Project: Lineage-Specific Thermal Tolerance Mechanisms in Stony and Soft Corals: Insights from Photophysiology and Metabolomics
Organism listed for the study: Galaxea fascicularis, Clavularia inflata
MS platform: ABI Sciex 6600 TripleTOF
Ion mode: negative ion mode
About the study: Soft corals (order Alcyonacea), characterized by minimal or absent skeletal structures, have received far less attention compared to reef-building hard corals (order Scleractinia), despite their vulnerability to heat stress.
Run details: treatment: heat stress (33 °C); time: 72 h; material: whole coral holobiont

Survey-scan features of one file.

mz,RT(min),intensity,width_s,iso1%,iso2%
1145.817,6.19,1.5e6,5,-,-
822.865,6.19,1.4e6,7,-,-
209.005,6.19,1.4e6,7,-,-
599.457,6.19,1.3e6,5,-,-
901.405,6.19,1.3e6,5,-,-
1096.887,6.19,1.3e6,6,-,-
852.386,6.19,1.3e6,5,-,-
942.408,6.19,1.2e6,5,-,-
529.038,6.19,1.1e6,8,-,-
299.006,6.19,1.1e6,49,-,-
272.013,6.19,1.1e6,7,-,-
781.863,6.19,1.0e6,8,-,-
589.930,6.19,1.0e6,8,-,-
811.385,6.19,9.4e5,5,84,-
463.013,6.19,8.8e5,10,-,-
673.951,6.19,8.5e5,4,-,-
84.774,6.19,6.8e5,4,-,-
704.919,6.20,7.4e6,7,-,-
720.951,6.20,6.3e6,7,-,-
957.849,6.20,2.2e6,7,-,-
695.894,6.20,1.9e6,6,-,-
569.935,6.20,1.8e6,6,-,-
789.879,6.20,1.5e6,7,-,-
932.879,6.20,1.4e6,7,-,-
619.453,6.20,1.2e6,6,-,-
311.969,6.20,8.7e5,9,-,-
516.952,6.22,4.3e6,9,-,-
744.913,6.22,1.9e6,7,-,-
314.969,6.22,1.2e6,9,-,-
552.999,6.22,1.0e6,10,-,-
369.980,6.22,9.6e5,8,-,-
286.974,6.23,6.5e6,11,-,-
204.971,6.23,4.4e6,11,-,-
352.945,6.23,2.5e6,10,-,-
556.945,6.23,2.1e6,9,-,-
474.941,6.23,1.2e6,9,-,-
392.938,6.23,1.1e6,3,-,-
367.112,6.24,9.0e5,3,-,-
162.960,6.24,7.6e5,5,-,-
270.943,6.25,1.0e6,4,-,-
79.030,6.26,5.2e6,42,-,-
310.151,6.26,1.1e6,3,-,-
236.114,6.27,2.5e6,3,-,-
115.040,6.28,1.0e6,15,-,-
106.005,6.29,7.3e5,107,-,-
126.971,6.33,3.3e6,120,-,-
103.004,6.33,1.2e6,11,-,-
242.080,6.33,7.8e5,4,-,-
122.000,6.34,5.2e5,107,-,-
172.062,6.36,2.6e6,5,-,-
250.031,6.36,1.6e6,5,-,-
267.072,6.36,1.0e6,3,-,-
168.028,6.37,2.4e6,5,-,-
128.035,6.37,1.7e6,7,-,-
102.056,6.37,1.2e6,5,-,-
684.008,6.37,5.8e5,5,-,-
414.037,6.37,5.6e5,5,-,-
184.063,6.37,5.3e5,36,-,-
332.034,6.37,5.3e5,6,-,-
129.019,6.37,5.2e5,27,-,-
104.035,6.39,1.0e6,19,-,-
121.004,6.39,6.1e5,109,-,-
280.104,6.40,1.1e6,3,-,-
99.020,6.41,9.0e6,9,-,-
82.041,6.41,4.7e6,13,-,-
214.049,6.41,4.5e6,3,-,-
221.067,6.41,6.2e5,5,-,-
404.105,6.41,5.2e5,5,-,-
101.024,6.43,8.2e5,179,-,-
165.041,6.43,6.6e5,28,-,-
159.031,6.44,7.6e5,32,-,-
175.025,6.44,5.3e5,30,-,-
125.024,6.44,5.1e5,5,-,-
82.041,6.45,4.2e6,3,-,-
87.009,6.45,1.9e6,13,-,-
193.035,6.45,1.7e6,19,-,-
118.005,6.45,1.2e6,111,-,-
144.067,6.46,7.8e5,29,-,-
182.047,6.46,7.1e5,34,-,-
134.047,6.46,6.7e5,49,-,-
222.062,6.46,6.6e5,7,-,-
161.046,6.47,4.2e6,7,8,-
177.041,6.47,3.8e6,24,9,-
195.051,6.47,9.8e5,25,-,-
239.077,6.48,9.0e6,6,8,2
278.981,6.48,1.1e6,7,-,-
122.036,6.49,1.9e6,36,-,-
341.109,6.51,2.0e6,4,-,-
401.130,6.51,1.1e6,4,-,-
273.038,6.52,3.3e6,3,-,-
171.068,6.52,7.4e5,36,-,-
132.030,6.52,5.1e5,8,-,-
99.020,6.54,9.4e6,12,-,-
149.995,6.54,6.2e6,120,-,-
82.041,6.54,4.5e6,5,-,-
159.043,6.54,6.7e5,37,-,-
170.047,6.56,5.1e5,112,-,-
272.883,6.57,1.3e6,19,-,-
240.871,6.58,4.7e6,8,-,-
110.000,6.58,7.5e5,119,-,-
159.894,6.58,5.8e5,7,-,-
183.031,6.58,5.0e5,120,-,-
238.870,6.59,3.4e6,8,-,-
237.871,6.59,3.0e6,8,-,-
234.872,6.59,2.8e6,9,-,-
239.871,6.59,1.9e6,9,-,-
242.873,6.59,1.9e6,9,-,-
236.870,6.59,1.8e6,9,-,-
503.162,6.59,9.6e5,4,-,-
162.894,6.59,9.5e5,8,-,-
160.893,6.59,6.1e5,7,-,-
416.051,6.59,5.4e5,4,-,-
156.895,6.59,5.4e5,6,-,-
164.896,6.59,5.1e5,6,-,-
447.035,6.61,1.4e6,21,-,-
613.008,6.62,6.8e5,17,-,-
82.041,6.64,4.5e6,14,-,-
90.010,6.64,2.4e6,26,-,-
192.911,6.64,7.8e5,18,-,-
255.233,6.64,6.1e5,88,-,-
164.035,6.64,5.5e5,31,-,-
107.036,6.65,1.4e6,62,-,-
163.025,6.66,6.3e6,7,5,-
85.006,6.66,7.8e5,7,-,-
180.030,6.66,7.8e5,177,-,-
359.015,6.67,9.1e5,13,28,-
628.985,6.67,6.3e5,16,31,-
531.005,6.69,6.3e5,15,-,-
99.020,6.70,9.4e6,7,-,-
749.236,6.70,8.4e5,4,31,-
343.037,6.72,6.1e5,14,-,-
116.929,6.75,1.0e7,28,-,-
282.948,6.75,1.2e6,3,-,-
165.019,6.75,9.3e5,29,-,-
342.957,6.75,7.5e5,3,-,-
424.960,6.75,6.4e5,3,-,-
195.906,6.76,2.8e6,18,8,-
200.945,6.76,1.9e6,4,-,-
260.954,6.76,1.4e6,4,-,-
117.929,6.76,1.1e6,28,-,-
196.904,6.76,8.6e5,17,-,-
276.931,6.76,7.2e5,4,-,-
114.934,6.76,5.6e5,17,-,-
97.959,6.77,1.1e6,3,-,-
191.020,6.77,8.4e5,2,-,-
86.025,6.78,1.0e6,177,-,-
712.665,6.78,7.5e5,3,-,-
456.793,6.78,6.3e5,3,-,-
133.041,6.78,5.6e5,69,-,-
121.041,6.78,5.1e5,102,-,-
259.839,6.79,9.3e6,3,-,-
236.884,6.79,5.7e6,5,-,-
314.864,6.79,5.7e6,3,13,24
87.020,6.79,5.5e6,54,-,-
336.859,6.79,4.4e6,3,-,-
434.814,6.79,3.8e6,3,14,-
456.810,6.79,3.6e6,3,-,-
330.842,6.79,2.9e6,3,-,-
179.883,6.79,2.5e6,4,-,-
89.015,6.79,2.1e6,43,-,-
576.759,6.79,2.0e6,3,-,-
450.791,6.79,1.9e6,3,-,-
218.905,6.79,1.7e6,3,-,-
254.894,6.79,1.5e6,5,-,-
554.765,6.79,1.5e6,3,-,-
260.840,6.79,1.3e6,3,-,-
570.741,6.79,1.3e6,3,-,-
336.846,6.79,1.1e6,3,-,-
338.854,6.79,9.3e5,3,-,-
458.806,6.79,8.2e5,3,-,-
276.918,6.79,7.7e5,3,-,-
237.883,6.79,6.2e5,3,-,-
276.842,6.79,5.9e5,3,-,-
257.845,6.79,5.7e5,3,-,-
99.020,6.80,9.3e6,3,-,-
176.917,6.80,7.3e6,4,-,-
98.964,6.80,5.0e6,4,-,-
82.041,6.80,4.8e6,3,-,-
97.959,6.80,4.5e6,3,-,-
178.951,6.80,3.0e6,5,-,-
195.927,6.80,2.9e6,4,-,-
118.942,6.80,2.1e6,5,-,-
79.957,6.80,1.9e6,4,-,-
614.704,6.80,8.6e5,3,-,-
854.596,6.80,7.8e5,3,-,-
178.913,6.80,7.5e5,4,-,-
494.756,6.80,7.1e5,3,-,-
180.948,6.80,6.4e5,4,-,-
254.949,6.80,5.9e5,4,-,-
358.841,6.81,4.4e6,5,-,-
358.828,6.81,3.7e6,3,14,15
380.823,6.81,2.9e6,4,-,-
374.806,6.81,1.3e6,3,-,-
598.734,6.81,1.3e6,4,-,-
156.927,6.81,1.2e6,6,-,-
631.703,6.81,9.2e5,3,-,-
756.636,6.81,8.9e5,5,-,-
691.677,6.81,8.1e5,3,-,-
360.804,6.81,7.1e5,4,-,-
198.919,6.81,5.3e5,3,-,-
658.669,6.81,5.3e5,3,-,-
762.647,6.82,3.1e6,3,21,-
740.669,6.82,2.5e6,3,-,-
620.718,6.82,2.0e6,4,-,-
904.576,6.82,1.6e6,3,-,-
718.690,6.82,1.6e6,3,-,-
1024.526,6.82,1.4e6,3,-,-
882.595,6.82,1.3e6,3,-,-
773.637,6.82,1.2e6,3,-,-
197.885,6.82,1.2e6,6,-,-
1046.507,6.82,1.0e6,3,-,-
636.687,6.82,9.7e5,3,-,-
778.618,6.82,9.6e5,3,-,-
912.562,6.82,9.5e5,3,-,-
901.570,6.82,8.1e5,3,-,-
751.654,6.82,7.4e5,3,-,-
915.565,6.82,7.3e5,4,-,-
926.556,6.82,6.8e5,3,-,-
923.550,6.82,6.6e5,3,-,-
132.057,6.82,6.3e5,114,-,-
713.660,6.82,6.1e5,4,-,-
628.698,6.82,5.6e5,3,-,-
500.774,6.84,8.4e6,3,-,-
91.030,6.84,8.0e6,9,-,-
79.030,6.84,5.2e6,7,-,-
82.041,6.84,4.8e6,10,-,-
522.757,6.84,3.5e6,4,-,-
158.925,6.84,3.4e6,4,-,-
116.025,6.84,3.4e6,15,-,-
82.030,6.84,3.1e6,53,-,-
320.882,6.84,2.5e6,5,14,-
115.051,6.84,2.4e6,8,-,-
784.629,6.84,1.9e6,4,-,-
1002.547,6.84,1.5e6,3,-,-
128.968,6.84,1.3e6,116,-,-
642.698,6.84,1.2e6,4,-,-
893.586,6.84,1.2e6,4,-,-
781.623,6.84,1.1e6,3,-,-
770.631,6.84,8.3e5,5,-,-
380.810,6.84,8.0e5,3,-,-
792.612,6.84,8.0e5,3,-,-
78.958,6.84,7.9e5,4,-,-
226.072,6.84,6.4e5,146,-,-
650.680,6.84,6.0e5,3,-,-
980.560,6.84,5.9e5,5,-,-
96.045,6.84,5.9e5,123,-,-
795.616,6.84,5.6e5,3,-,-
934.542,6.84,5.5e5,3,-,-
523.742,6.84,5.3e5,3,-,-
516.741,6.84,5.1e5,4,-,-
99.020,6.85,9.8e6,3,-,-
298.859,6.85,6.0e6,3,20,-
316.869,6.85,6.0e6,3,-,-
87.020,6.85,5.2e6,6,-,-
122.036,6.85,1.7e6,19,-,-
205.000,6.85,1.7e6,127,-,-
114.020,6.85,1.5e6,78,-,-
134.000,6.85,1.3e6,118,-,-
109.004,6.85,1.2e6,120,-,-
159.937,6.85,1.1e6,4,-,-
249.876,6.85,1.1e6,4,-,-
376.836,6.85,9.0e5,3,-,-
538.720,6.85,8.6e5,3,-,-
664.680,6.85,7.3e5,5,-,-
800.598,6.85,5.3e5,3,-,-
530.731,6.85,5.2e5,3,-,-
342.864,6.86,3.0e6,7,13,-
544.736,6.86,1.0e6,5,-,-
566.706,6.86,8.9e5,5,-,-
429.125,6.86,8.3e5,3,-,-
402.806,6.86,7.0e5,5,-,-
191.020,6.86,6.8e5,4,-,-
268.856,6.86,5.7e5,4,-,-
282.856,6.87,3.2e6,7,-,-
271.858,6.87,6.4e5,5,-,-
364.859,6.88,1.2e6,9,-,-
424.867,6.89,1.4e6,10,17,20
238.871,6.89,8.7e5,24,-,-
440.845,6.89,7.5e5,9,-,-
168.032,6.89,6.3e5,134,-,-
446.862,6.89,5.9e5,10,-,-
225.099,6.90,7.5e5,5,-,-
506.871,6.91,7.3e5,10,26,-
117.929,6.92,1.7e6,88,-,-
99.020,6.95,8.7e6,3,-,-
91.030,6.95,7.4e6,71,-,-
141.017,6.95,5.5e6,182,-,-
115.051,6.95,2.3e6,7,-,-
90.010,6.98,1.9e6,5,-,-
333.060,6.98,1.0e6,3,-,-
240.871,7.00,1.1e6,23,-,-
237.871,7.00,7.4e5,20,-,-
99.020,7.01,9.2e6,5,-,-
93.009,7.01,4.5e6,4,-,-
112.015,7.01,3.0e6,7,-,-
234.872,7.01,7.3e5,19,-,-
415.146,7.02,9.4e6,3,15,-
177.041,7.02,1.8e6,44,-,-
195.051,7.02,5.5e5,17,-,-
382.136,7.03,6.2e5,3,-,-
87.020,7.05,5.0e6,37,-,-
79.030,7.08,4.4e6,12,-,-
82.041,7.11,4.4e6,8,-,-
299.006,7.11,1.1e6,110,-,-
115.004,7.13,7.0e5,4,-,-
106.041,7.15,6.2e6,12,-,-
93.009,7.15,4.6e6,8,-,-
191.020,7.15,2.7e6,4,-,-
115.051,7.15,2.2e6,5,-,-
116.025,7.16,2.8e6,11,-,-
124.052,7.16,2.0e6,62,-,-
628.985,7.16,5.1e5,73,39,-
99.020,7.22,9.1e6,7,-,-
365.032,7.22,1.1e6,105,-,-
381.009,7.22,7.3e5,79,-,-
122.036,7.23,1.5e6,5,-,-
79.030,7.25,4.3e6,14,-,-
115.051,7.25,2.4e6,11,-,-
447.035,7.25,1.0e6,73,28,14
89.014,7.27,1.2e6,5,-,-
463.012,7.28,5.5e5,71,-,-
82.041,7.29,4.7e6,14,-,-
122.036,7.30,1.6e6,7,-,-
531.005,7.31,5.5e5,81,-,-
99.020,7.32,9.0e6,7,-,-
106.041,7.32,6.3e6,17,7,-
93.009,7.32,4.5e6,11,-,-
116.025,7.32,2.6e6,9,9,-
109.041,7.32,1.9e6,7,-,-
117.021,7.32,1.3e6,128,-,-
341.109,7.35,7.4e5,4,-,-
113.036,7.38,1.7e6,4,-,-
613.008,7.38,5.5e5,67,-,-
98.025,7.39,2.0e6,16,-,-
109.041,7.39,1.9e6,5,-,-
116.025,7.41,2.6e6,8,-,-
99.020,7.42,9.2e6,11,-,-
100.004,7.42,1.6e6,39,-,-
90.010,7.47,1.7e6,8,-,-
109.041,7.49,2.0e6,11,-,-
93.009,7.50,4.5e6,11,-,-
115.051,7.50,2.3e6,7,-,-
95.025,7.50,1.8e6,41,-,-
90.010,7.50,1.8e6,4,-,-
236.990,7.50,8.7e5,78,-,-
79.030,7.51,4.3e6,13,-,-
89.015,7.51,1.3e6,65,-,-
114.020,7.51,1.3e6,8,-,-
122.036,7.53,1.6e6,6,-,-
113.036,7.55,1.9e6,33,-,-
99.020,7.56,8.5e6,3,-,-
106.041,7.56,5.6e6,3,-,-
82.041,7.58,4.6e6,4,-,-
112.015,7.58,3.1e6,35,-,-
87.020,7.59,4.6e6,11,-,-
116.025,7.61,2.5e6,9,-,-
115.051,7.61,2.4e6,7,-,-
79.030,7.62,4.2e6,35,-,-
122.036,7.62,1.4e6,14,-,-
109.041,7.63,1.9e6,7,-,-
90.010,7.63,1.5e6,3,-,-
82.041,7.66,4.5e6,5,-,-
93.009,7.66,4.3e6,9,-,-
99.020,7.67,9.0e6,7,-,-
106.041,7.67,5.8e6,42,-,-
82.030,7.67,2.8e6,4,-,-
168.015,7.70,1.1e6,116,-,-
98.025,7.72,2.1e6,13,-,-
75.009,7.73,1.7e6,32,-,-
114.020,7.75,1.2e6,8,-,-
99.020,7.77,8.9e6,11,-,-
82.041,7.78,4.9e6,9,-,-
115.051,7.79,2.3e6,11,-,-
115.051,7.83,2.2e6,8,-,-
523.021,7.87,7.1e5,106,-,-
112.015,7.89,3.1e6,17,-,-
122.036,7.89,1.4e6,6,-,-
82.030,7.90,2.8e6,13,-,-
82.030,7.94,2.4e6,3,-,-
114.020,7.94,1.3e6,5,-,-
99.020,7.96,9.2e6,7,-,-
82.041,7.96,4.6e6,20,-,-
109.041,7.96,1.8e6,27,-,-
184.010,8.00,4.9e6,177,-,-
93.010,8.00,3.8e6,6,-,-
82.030,8.00,2.5e6,3,-,-
113.036,8.00,1.8e6,11,-,-
95.025,8.00,1.7e6,5,-,-
187.010,8.00,7.0e5,174,-,-
99.020,8.01,8.9e6,7,-,-
116.025,8.01,2.7e6,9,-,-
283.029,8.01,2.2e6,178,-,-
124.052,8.02,1.7e6,9,10,-
111.020,8.02,1.3e6,42,-,-
112.015,8.04,3.1e6,33,-,-
98.025,8.04,2.0e6,13,-,-
82.030,8.05,2.5e6,5,-,-
122.036,8.05,1.3e6,5,-,-
345.034,8.05,7.4e5,122,-,-
606.991,8.07,7.5e5,86,49,-
